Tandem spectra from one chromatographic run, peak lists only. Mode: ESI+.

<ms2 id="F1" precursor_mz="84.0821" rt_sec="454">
<mass_to_charge>42.037 41.042 43.057 57.936 41.029 53.006</mass_to_charge>
<abundance>1000 145 88 67 33 27</abundance>
</ms2>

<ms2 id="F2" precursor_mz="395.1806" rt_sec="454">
<mass_to_charge>395.175 80.048 336.328 322.311 123.119 121.099</mass_to_charge>
<abundance>1000 29 20 19 9 6</abundance>
</ms2>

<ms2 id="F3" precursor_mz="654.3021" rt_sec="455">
<mass_to_charge>654.303 214.145 107.051 210.145 196.129 163.073 186.148 357.348 314.198 189.099 357.359 133.062 221.103 357.304 249.091 145.059 277.114 86.099 177.096 147.085 135.085 105.070 324.283 159.089 119.050</mass_to_charge>
<abundance>1000 259 173 164 142 123 117 102 95 89 81 74 64 61 51 39 36 30 29 26 25 22 19 14 12</abundance>
</ms2>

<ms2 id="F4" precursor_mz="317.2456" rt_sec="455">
<mass_to_charge>254.254 282.278 163.148 69.073 133.100 97.065 93.074 97.101 95.092 56.965</mass_to_charge>
<abundance>1000 527 401 391 362 309 202 103 102 79</abundance>
</ms2>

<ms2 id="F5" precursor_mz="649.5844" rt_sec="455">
<mass_to_charge>324.286 307.261 411.262 597.422 270.177 325.283 175.152 127.110 199.071 340.256 298.181 109.102 325.295 72.082</mass_to_charge>
<abundance>1000 360 135 97 87 72 70 60 56 49 46 42 36 23</abundance>
</ms2>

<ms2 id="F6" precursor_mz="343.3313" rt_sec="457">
<mass_to_charge>46.069 245.230 263.239 95.088 133.104 119.079 81.070 67.057 280.260 156.134 121.102 109.100 69.073 79.057 139.111 172.134 111.077 83.088 308.310 141.126</mass_to_charge>
<abundance>1000 815 715 351 346 306 271 229 201 200 198 167 166 142 142 105 84 73 70 48</abundance>
</ms2>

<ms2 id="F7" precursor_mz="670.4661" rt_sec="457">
<mass_to_charge>280.262 347.272 245.221 346.264 263.237 298.271 163.147 298.290 156.135 137.093 207.132 373.201 159.119 109.104 97.104 372.324 121.100 95.095</mass_to_charge>
<abundance>1000 465 425 422 405 235 203 157 113 106 98 88 86 71 45 44 25 22</abundance>
</ms2>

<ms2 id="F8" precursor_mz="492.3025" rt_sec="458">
<mass_to_charge>195.035 163.074 116.968 133.063 107.050 105.070 159.081 457.189 145.066 121.063 251.107 325.137 171.082 147.086 189.090 131.050 129.069 217.157 79.056 207.100 205.071 293.113 91.057 239.106 191.183 265.122 177.092 81.070 307.120 277.120 107.085 67.057 147.076 143.085 115.057 439.345</mass_to_charge>
<abundance>1000 679 393 373 287 284 282 248 233 178 172 154 122 113 106 106 106 91 89 89 89 80 74 72 64 63 62 56 54 52 48 38 38 37 33 32</abundance>
</ms2>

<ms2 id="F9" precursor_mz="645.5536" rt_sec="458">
<mass_to_charge>320.257 348.287 349.295 347.279 319.264 319.226 280.261 329.205 592.371</mass_to_charge>
<abundance>1000 995 112 83 54 53 50 41 36</abundance>
</ms2>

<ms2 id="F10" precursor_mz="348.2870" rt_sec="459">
<mass_to_charge>348.288 133.066 163.076 107.052 105.071 147.079 91.054 181.085 145.066 131.048 121.031 109.065 93.072 79.061 121.065 95.084</mass_to_charge>
<abundance>1000 192 136 67 51 47 35 28 25 24 23 16 15 14 11 5</abundance>
</ms2>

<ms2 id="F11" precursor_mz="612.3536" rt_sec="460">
<mass_to_charge>280.270 298.278 163.075 594.389 156.140 594.425 297.242 281.059 147.078 107.049 147.085 145.058 137.135 223.150 219.096 133.062 181.081 356.068 356.084 299.267 298.254 297.257 193.085 83.086 299.234 223.127 222.086 145.068</mass_to_charge>
<abundance>1000 688 533 390 299 292 276 268 242 207 194 192 187 179 177 161 161 151 151 138 138 138 111 109 69 60 60 48</abundance>
</ms2>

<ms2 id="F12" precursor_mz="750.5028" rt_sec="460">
<mass_to_charge>750.498 425.196 695.240 748.146 714.395 73.025 437.202 105.073 89.059</mass_to_charge>
<abundance>1000 142 121 94 92 73 48 35 32</abundance>
</ms2>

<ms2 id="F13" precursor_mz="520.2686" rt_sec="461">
<mass_to_charge>184.072 105.070 119.086 130.063 503.231 195.035 503.248 119.048 249.110 133.063 383.206 93.073 208.112 91.054 131.084 211.158 69.036 83.048 113.060 86.096 143.092 85.028 196.039 80.050 79.053</mass_to_charge>
<abundance>1000 848 765 524 516 498 429 416 283 207 150 148 148 122 116 112 96 93 82 71 61 47 36 23 23</abundance>
</ms2>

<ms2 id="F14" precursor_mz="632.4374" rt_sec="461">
<mass_to_charge>583.382 565.384 355.253 225.152 109.066 565.357 529.353 213.143 346.260 381.283 348.294 335.220 193.128 290.183 459.303 339.241 335.114 320.258 243.169 299.205 211.140</mass_to_charge>
<abundance>1000 484 298 270 267 215 208 176 126 118 113 110 105 77 65 56 55 54 47 26 22</abundance>
</ms2>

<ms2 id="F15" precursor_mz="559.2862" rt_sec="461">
<mass_to_charge>299.253 243.237 346.252 95.084 109.102 299.280</mass_to_charge>
<abundance>1000 182 130 68 49 40</abundance>
</ms2>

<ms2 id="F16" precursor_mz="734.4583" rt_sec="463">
<mass_to_charge>437.201 280.261 717.330 381.129 438.179 678.204 298.275 470.097 346.288 346.266 109.099 679.226 622.141 203.107 285.089 205.079 734.457 437.173</mass_to_charge>
<abundance>1000 316 291 256 244 208 201 126 108 81 76 76 73 62 49 42 39 30</abundance>
</ms2>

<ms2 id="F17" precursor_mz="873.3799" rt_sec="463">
<mass_to_charge>437.191 381.126 351.132 203.110 837.604 205.080 399.329 438.198 369.133</mass_to_charge>
<abundance>1000 262 74 61 57 56 39 27 25</abundance>
</ms2>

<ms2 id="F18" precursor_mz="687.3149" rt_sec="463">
<mass_to_charge>451.152 483.180 423.147 390.223 585.234 322.123 137.064 346.271 585.275 483.203 261.094 161.059 419.131 322.136 687.321 321.117 455.180 436.139 199.076 265.083 452.163 391.140 346.262 331.143</mass_to_charge>
<abundance>1000 677 177 170 156 131 120 120 104 94 83 82 79 77 68 62 55 54 49 42 37 34 32 23</abundance>
</ms2>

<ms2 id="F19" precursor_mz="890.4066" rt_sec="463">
<mass_to_charge>437.197 381.136 837.506</mass_to_charge>
<abundance>1000 145 55</abundance>
</ms2>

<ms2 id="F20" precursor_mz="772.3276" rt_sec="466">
<mass_to_charge>699.248 671.231 357.127 341.099 451.139 397.157 397.175 736.466 359.150 329.099 736.495 699.278 671.261 221.123 369.130 329.145 755.318 177.052 687.239 123.118 343.124</mass_to_charge>
<abundance>1000 551 428 356 241 186 132 109 101 97 72 70 69 59 51 48 37 35 35 30 25</abundance>
</ms2>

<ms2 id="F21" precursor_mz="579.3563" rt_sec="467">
<mass_to_charge>579.364 327.075 301.161 220.137 351.129 257.133 310.305 194.118 308.205 301.129 133.107 104.107</mass_to_charge>
<abundance>1000 114 109 75 71 61 55 53 44 44 15 13</abundance>
</ms2>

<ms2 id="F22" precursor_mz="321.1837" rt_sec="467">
<mass_to_charge>321.184 121.013 286.168 122.013 281.160 204.088 105.033 152.062 227.083 223.074 159.044 77.040 67.021 216.097 128.059 55.055 203.094 91.054 165.068 149.026 119.006 109.103 107.082</mass_to_charge>
<abundance>1000 541 497 383 179 172 163 148 121 120 101 94 87 79 60 59 57 51 34 33 29 28 28</abundance>
</ms2>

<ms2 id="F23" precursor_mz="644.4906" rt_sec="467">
<mass_to_charge>644.483 346.267 459.273 347.271 89.060 133.084 348.287 317.274 177.104 239.142 339.252 147.078 459.291 45.039</mass_to_charge>
<abundance>1000 366 210 207 140 106 103 88 82 76 68 60 53 17</abundance>
</ms2>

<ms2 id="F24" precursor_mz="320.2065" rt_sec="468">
<mass_to_charge>285.173 121.014 203.092 119.001 104.984 267.264 75.028 95.085 67.052 137.009</mass_to_charge>
<abundance>1000 820 471 147 93 70 70 31 26 25</abundance>
</ms2>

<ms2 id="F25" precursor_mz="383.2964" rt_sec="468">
<mass_to_charge>383.301 307.261 97.066 324.292 323.257 60.083 109.067 175.150 323.238 121.109 305.229 123.082 324.310 60.057 95.085 81.072 79.057</mass_to_charge>
<abundance>1000 330 305 218 193 186 154 142 121 118 117 60 48 42 26 24 24</abundance>
</ms2>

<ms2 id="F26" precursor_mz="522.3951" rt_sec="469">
<mass_to_charge>487.368 395.315 339.289 413.317 293.291 121.103 95.085 469.342 413.337 217.155 185.086 135.116 487.318 107.089 233.156 395.354 175.147 85.105 55.059 189.163 137.133</mass_to_charge>
<abundance>1000 621 506 308 260 156 139 123 116 112 103 88 84 78 58 38 38 35 28 26 22</abundance>
</ms2>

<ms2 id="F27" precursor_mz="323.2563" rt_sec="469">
<mass_to_charge>305.241 79.057 95.089</mass_to_charge>
<abundance>1000 163 45</abundance>
</ms2>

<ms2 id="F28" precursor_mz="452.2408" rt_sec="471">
<mass_to_charge>204.113 203.107 261.116 80.050 396.155 216.104 178.056 165.050 396.171 185.093 172.078 351.128 155.093 177.054 170.069 206.058 171.075</mass_to_charge>
<abundance>1000 975 568 549 525 414 235 226 210 191 138 132 131 94 92 76 46</abundance>
</ms2>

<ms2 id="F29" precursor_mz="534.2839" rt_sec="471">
<mass_to_charge>119.086 517.248 517.216 105.071 263.129 173.083 155.070 481.394 111.042 293.103 499.359 171.098 119.047 135.081 97.103 85.031 81.036 133.065 499.294</mass_to_charge>
<abundance>1000 739 368 295 264 225 191 159 152 124 121 106 89 63 53 50 49 42 40</abundance>
</ms2>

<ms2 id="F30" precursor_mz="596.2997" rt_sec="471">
<mass_to_charge>80.051 517.246 517.280 119.084 279.154 345.246 149.022 105.068 296.262 133.066 91.053</mass_to_charge>
<abundance>1000 929 774 739 683 380 374 349 234 118 65</abundance>
</ms2>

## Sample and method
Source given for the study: unidentified soil organisms
Acquired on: TripleTOF 5600
Method: positive mode, TripleTOF 5600
Material: soil
Dataset: Nitrogen deposition soil samples
